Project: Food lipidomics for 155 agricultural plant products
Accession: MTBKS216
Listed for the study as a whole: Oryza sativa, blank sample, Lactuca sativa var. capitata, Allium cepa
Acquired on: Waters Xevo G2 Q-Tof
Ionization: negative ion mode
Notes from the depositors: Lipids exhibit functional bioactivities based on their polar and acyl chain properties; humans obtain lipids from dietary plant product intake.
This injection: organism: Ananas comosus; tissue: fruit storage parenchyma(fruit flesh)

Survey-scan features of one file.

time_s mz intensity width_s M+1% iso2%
190 200.856 2.4e2 2 - -
191 320.719 4.5e2 5 - -
191 177.917 3.9e2 4 - -
191 609.399 3.0e2 2 - -
191 221.908 4.0e2 2 - -
192 322.718 5.4e2 3 - -
192 257.878 2.6e2 2 - -
192 136.054 2.3e2 5 - -
192 328.296 2.6e2 3 - -
193 160.842 2.1e2 4 - -
193 191.021 5.9e2 3 - -
193 101.935 2.8e2 5 - -
193 320.713 5.2e2 4 - -
193 221.845 4.4e2 6 - -
193 199.804 4.0e2 2 - -
193 144.923 2.1e2 3 - -
194 695.465 3.7e2 3 - -
194 121.040 3.3e2 8 - -
194 106.042 2.0e2 2 - -
194 115.004 6.3e2 5 - -
195 318.719 2.5e2 4 - -
195 130.038 4.6e2 4 - -
195 221.837 4.4e2 4 - -
195 624.406 4.4e2 3 - -
195 142.889 2.0e2 2 - -
195 119.028 1.9e2 5 - -
196 853.494 4.4e2 2 - -
196 134.036 2.5e2 4 - -
197 200.861 3.0e2 2 - -
197 600.390 2.5e2 5 - -
198 195.814 6.8e2 5 - -
198 255.822 2.4e2 3 - -
199 142.884 3.3e2 2 - -
199 191.016 4.5e2 4 - -
199 324.713 2.5e2 2 - -
199 257.816 4.9e2 2 - -
199 227.934 1.9e2 2 - -
199 121.030 1.9e2 3 - -
199 693.450 1.9e2 2 - -
199 736.480 6.2e2 3 - -
200 221.900 3.2e2 2 - -
200 402.166 2.5e2 2 - -
200 670.466 2.6e2 2 - -
200 384.198 6.0e2 3 - -
200 669.451 3.2e2 5 - -
200 299.199 3.1e2 3 - -
200 134.894 2.1e2 3 - -
200 148.047 1.9e2 2 - -
200 444.107 3.9e2 1 - -
201 177.905 3.2e2 1 - -
201 144.922 3.2e2 4 - -
201 633.440 2.1e2 3 - -
201 197.810 6.0e2 3 - -
201 199.804 4.1e2 4 - -
201 221.843 3.8e2 4 - -
201 162.840 3.3e2 3 - -
201 177.910 3.0e2 6 - -
201 134.039 2.8e2 3 - -
201 599.411 4.3e2 2 - -
202 225.798 2.9e2 2 - -
202 412.197 2.1e2 2 - -
202 610.435 6.3e2 5 - -
202 119.025 3.6e2 3 - -
202 221.908 2.7e2 3 - -
202 142.882 2.2e2 3 - -
203 144.881 4.5e2 5 - -
203 160.841 3.2e2 4 - -
204 624.449 6.3e2 4 - -
204 855.512 5.6e2 3 - -
204 663.454 2.5e2 4 - -
204 146.941 1.9e2 3 - -
206 182.836 1.9e2 6 - -
207 159.980 2.8e2 3 - -
208 255.826 3.1e2 1 - -
208 219.845 6.8e2 5 - -
208 324.715 2.8e2 4 - -
208 691.442 2.8e2 2 - -
208 781.485 1.9e2 2 - -
208 191.025 4.5e2 2 - -
208 197.811 4.0e2 5 - -
208 142.884 2.7e2 4 - -
208 144.880 5.7e2 2 - -
208 671.466 4.3e2 3 - -
208 200.861 3.4e2 7 - -
208 318.718 2.4e2 2 - -
209 116.928 3.4e2 1 - -
209 107.026 3.6e2 2 - -
209 221.841 3.0e2 4 - -
209 320.718 5.6e2 6 - -
209 286.759 3.2e2 1 - -
209 221.904 2.8e2 4 - -
210 767.492 3.4e2 3 - -
210 159.977 2.6e2 6 - -
210 787.494 3.6e2 3 - -
211 995.595 5.1e2 2 - -
211 399.348 4.8e2 10 - -
212 101.935 3.4e2 6 - -
212 1054.529 3.3e2 3 - -
212 951.446 2.5e2 4 - -
212 931.433 6.2e2 5 - -
212 669.454 6.0e2 6 - -
212 987.501 4.4e2 2 - -
213 781.493 4.5e2 4 - -
213 671.473 2.6e2 2 - -
214 485.291 2.8e2 5 - -
214 889.466 2.7e2 5 - -
215 693.454 3.4e2 3 - -
215 142.884 2.6e2 4 - -
215 355.327 4.6e2 3 - -
216 195.811 4.1e2 3 - -
216 123.055 2.8e2 1 - -
216 148.055 2.6e2 6 - -
216 182.837 2.1e2 3 - -
216 956.500 4.0e2 2 - -
216 199.805 2.4e2 3 - -
216 661.476 2.6e2 5 - -
216 695.472 2.3e2 7 - -
216 199.802 2.5e2 4 - -
216 215.937 1.9e2 3 - -
217 191.016 6.7e2 3 - -
217 115.003 6.7e2 5 - -
217 121.040 4.8e2 3 - -
217 146.877 3.1e2 1 - -
217 318.723 3.0e2 2 - -
217 807.505 2.8e2 3 - -
217 841.543 2.4e2 2 - -
217 832.440 3.8e2 3 - -
217 130.037 2.9e2 1 - -
217 219.848 4.0e2 2 - -
217 221.841 3.3e2 2 - -
217 737.470 3.0e2 2 - -
217 819.453 2.4e2 2 - -
218 134.898 2.6e2 3 - -
219 828.469 2.6e2 3 - -
219 807.514 5.8e2 3 50 -
219 197.808 5.8e2 6 - -
219 671.463 4.0e2 4 - -
219 811.489 1.9e2 3 - -
219 159.974 1.9e2 4 - -
219 834.398 2.9e2 2 56 -
219 887.478 2.8e2 1 - -
219 148.052 2.5e2 3 - -
219 882.417 2.0e2 1 - -
220 101.932 3.4e2 2 - -
220 843.406 3.2e2 4 - -
220 111.009 2.4e2 2 - -
220 191.021 6.4e2 1 - -
220 823.539 5.0e2 4 - -
220 195.812 4.1e2 2 - -
220 134.892 3.0e2 1 - -
220 832.519 2.5e2 3 - -
220 413.365 6.1e2 1 - -
220 782.488 4.5e2 2 73 -
220 123.058 4.1e2 2 - -
220 199.809 3.9e2 2 - -
220 121.043 3.6e2 3 - -
220 144.923 2.0e2 10 - -
221 322.717 5.6e2 5 - -
221 790.522 4.6e2 2 53 -
221 707.463 5.7e2 5 - -
221 139.007 2.4e2 5 - -
221 257.819 2.1e2 3 - -
221 789.520 5.4e2 2 - -
221 770.521 3.6e2 4 - -
222 1036.559 3.2e2 3 - -
222 1098.583 3.1e2 3 - -
222 933.457 6.9e2 4 - -
222 891.485 3.2e2 4 - -
223 931.485 7.0e2 4 - -
223 975.568 5.5e2 4 - -
223 938.594 4.2e2 4 - -
224 101.934 6.2e2 3 - -
224 195.811 4.2e2 5 - -
224 136.893 2.0e2 5 - -
224 1071.611 1.9e2 5 - -
224 191.023 6.2e2 5 - -
224 320.720 4.9e2 7 - -
224 798.526 2.8e2 3 - -
225 711.491 4.6e2 2 - -
225 324.708 2.3e2 4 - -
225 695.484 5.3e2 3 - -
225 159.977 2.7e2 7 - -
226 413.363 6.1e2 6 - -
227 277.215 7.0e2 3 - -
227 1226.736 6.2e2 2 - -
227 219.951 2.2e2 6 - -
228 934.508 6.1e2 4 - -
228 1511.013 3.4e2 3 - -
228 221.845 1.9e2 6 - -
228 299.199 2.6e2 2 - -
229 669.461 4.2e2 4 - -
229 828.521 2.8e2 4 - -
229 892.484 2.2e2 7 - -
230 691.440 3.4e2 4 - -
230 845.422 2.5e2 6 - -
230 843.476 2.0e2 5 - -
230 758.495 5.3e2 2 - -
230 784.521 4.1e2 5 - -
230 865.453 2.7e2 4 - -
232 973.621 6.0e2 3 - -
232 1048.623 3.1e2 2 - -
232 1031.524 3.0e2 5 - -
232 814.491 2.8e2 4 - -
232 849.549 2.7e2 4 - -
232 671.464 2.3e2 9 - -
232 953.583 2.2e2 2 - -
232 998.609 6.8e2 4 40 -
232 686.477 6.3e2 3 - -
232 1044.611 2.2e2 2 - -
232 826.554 2.0e2 8 - -
233 710.490 5.9e2 6 - -
233 111.010 3.7e2 12 - -
234 989.611 4.0e2 4 - -
235 320.714 2.8e2 8 - -
236 933.505 6.1e2 4 - -
236 1004.608 3.1e2 5 - -
237 427.376 6.2e2 8 - -
237 1038.590 3.8e2 5 - -
237 173.002 3.2e2 5 - -
237 115.004 6.1e2 11 - -
238 111.005 3.5e2 3 - -
238 1550.048 2.7e2 2 - -
238 693.459 2.7e2 7 - -
238 691.439 1.9e2 8 - -
239 142.881 3.6e2 4 - -
239 846.525 3.1e2 6 - -
239 811.466 4.2e2 6 - -
240 780.481 5.2e2 3 - -
240 1461.044 2.2e2 5 - -
240 322.714 5.9e2 8 - -
240 761.515 5.7e2 6 - -
240 1462.018 5.7e2 3 - -
240 868.454 2.8e2 4 - -
242 1488.022 5.8e2 5 - -
242 159.973 5.4e2 5 - -
242 191.019 4.6e2 6 - -
242 712.622 2.9e2 7 - -
242 148.051 2.9e2 10 - -
243 838.444 4.8e2 5 - -
243 829.584 4.2e2 5 - -
243 299.201 3.5e2 4 - -
243 695.452 2.7e2 7 - -
243 485.289 2.4e2 7 - -
244 843.552 2.7e2 10 - -
244 850.559 2.5e2 4 - -
244 111.009 2.3e2 5 - -
245 1030.613 3.1e2 4 - -
246 142.879 5.7e2 6 - -
246 144.881 5.1e2 8 - -
246 878.519 3.6e2 8 - -
246 106.040 2.6e2 8 - -
246 818.553 2.4e2 7 - -
247 101.934 2.8e2 2 - -
247 123.054 2.0e2 7 - -
247 695.463 5.9e2 5 - -
247 854.561 4.0e2 2 80 -
247 691.425 1.9e2 4 - -
247 1291.746 6.2e2 2 - -
247 1290.718 5.8e2 4 - -
247 693.454 3.7e2 9 - -
247 694.450 3.2e2 3 - -
248 1039.575 6.0e2 4 63 -
248 806.552 2.9e2 3 - -
248 822.542 3.1e2 2 - -
248 980.566 2.3e2 5 - -
249 980.595 3.7e2 7 - -
249 136.052 2.6e2 3 - -
249 383.349 5.9e2 3 - -
249 838.534 4.8e2 5 - -
249 693.446 4.2e2 8 - -
249 197.805 2.7e2 3 - -
249 870.558 2.3e2 3 - -
250 191.019 6.2e2 4 - -
250 121.035 2.8e2 5 - -
250 134.037 2.6e2 5 - -
250 840.574 2.2e2 8 - -
250 747.530 2.4e2 5 - -
251 195.810 2.6e2 8 - -
251 320.721 2.3e2 8 - -
251 1468.053 5.6e2 3 - -
251 782.498 4.7e2 3 - -
251 792.523 3.5e2 7 - -
252 814.432 6.6e2 5 - -
252 1467.046 3.1e2 3 - -
252 1457.087 2.4e2 3 - -
252 1496.059 2.3e2 4 - -
252 815.433 6.7e2 4 - -
252 299.197 4.8e2 9 - -
252 778.559 3.3e2 6 - -
252 848.551 2.0e2 5 - -
253 1039.591 6.5e2 2 23 -
253 1005.612 7.0e2 7 - -
253 398.373 5.9e2 5 - -
253 928.589 5.2e2 3 - -
253 788.590 4.0e2 6 - -
253 123.057 2.1e2 11 - -
254 142.884 5.4e2 5 - -
254 827.551 5.3e2 7 - -
254 892.607 3.6e2 6 - -
254 812.579 3.2e2 5 - -
254 670.467 3.1e2 6 - -
254 1030.630 2.9e2 5 - -
255 832.545 2.5e2 6 - -
255 902.572 2.4e2 4 - -
255 281.246 2.1e2 5 - -
256 144.882 3.1e2 6 - -
257 1052.629 2.4e2 5 - -
257 141.022 2.0e2 6 - -
258 977.640 6.0e2 4 - -
258 983.628 3.4e2 9 - -
259 749.531 5.3e2 4 - -
259 754.574 5.1e2 8 - -
259 1051.644 4.8e2 7 - -
259 1499.087 3.4e2 8 - -
261 320.717 5.2e2 8 - -
261 858.554 2.8e2 5 - -
261 819.568 5.1e2 5 - -
261 812.549 3.6e2 4 - -
261 142.880 3.2e2 12 - -
261 1004.659 3.2e2 5 - -
261 134.893 2.2e2 5 - -
261 182.838 2.0e2 13 - -
261 318.716 1.9e2 6 - -
262 775.543 6.5e2 4 - -
262 1048.603 1.9e2 6 - -
262 1029.669 2.0e2 4 - -
263 1003.654 4.1e2 5 - -
263 849.587 2.8e2 4 - -
263 1057.621 4.5e2 6 - -
263 691.440 2.0e2 4 - -
264 831.576 2.8e2 4 - -
264 1074.612 2.1e2 4 - -
265 728.523 4.8e2 3 - -
265 913.545 4.6e2 4 - -
265 322.717 4.4e2 4 - -
265 101.934 3.7e2 5 - -
265 698.495 2.0e2 6 - -
265 115.000 4.7e2 4 - -
265 672.470 4.6e2 7 - -
265 698.478 4.3e2 4 - -
265 144.881 3.6e2 5 - -
265 106.039 2.6e2 4 - -
266 790.589 3.2e2 3 - -
267 109.043 6.2e2 7 - -
267 892.591 2.8e2 12 - -
267 745.570 2.6e2 4 - -
268 115.003 5.1e2 12 - -
269 817.461 3.9e2 6 - -
270 977.633 6.1e2 5 - -
272 844.593 3.9e2 6 - -
272 866.562 3.3e2 6 - -
272 144.875 3.1e2 8 - -
275 693.449 5.4e2 6 - -
275 134.033 2.9e2 6 - -
275 849.583 2.6e2 9 - -
276 898.586 6.9e2 11 - -
276 944.565 5.8e2 7 - -
276 1590.163 5.1e2 5 - -
276 858.594 2.0e2 8 - -
276 715.528 1.9e2 10 - -
277 918.604 6.9e2 8 27 -
277 698.488 5.3e2 6 - -
277 696.469 4.4e2 16 - -
277 1591.197 3.1e2 4 - -
277 142.875 2.5e2 9 - -
278 797.571 4.7e2 4 - -
278 965.650 4.6e2 5 83 -
278 733.420 3.2e2 6 - -
278 1015.659 6.9e2 4 - -
278 889.560 2.7e2 12 - -
278 945.568 2.5e2 13 - -
279 772.622 5.9e2 4 - -
279 869.595 5.1e2 15 - -
280 931.608 6.5e2 6 - -
280 322.710 5.7e2 4 - -
280 854.538 4.0e2 6 - -
280 856.612 3.4e2 8 - -
280 1578.157 2.2e2 5 - -
282 144.882 5.0e2 12 - -
282 822.547 3.2e2 7 - -
282 946.665 2.4e2 5 - -
283 841.594 6.8e2 9 - -
283 981.634 4.9e2 5 94 -
283 869.574 4.8e2 7 - -
283 847.573 4.4e2 7 47 -
283 693.461 3.5e2 5 - -
283 136.052 1.9e2 5 - -
283 1105.620 3.8e2 4 - -
283 983.613 3.3e2 7 - -
283 694.445 1.9e2 4 - -
285 137.035 3.0e2 4 - -
285 895.584 1.9e2 5 - -
286 299.200 5.7e2 6 - -
286 856.547 3.0e2 6 - -
286 281.243 5.3e2 4 - -
286 880.546 4.9e2 4 - -
286 870.595 3.5e2 3 - -
286 866.604 3.3e2 6 - -
286 867.609 3.0e2 8 - -
286 159.973 2.8e2 6 - -
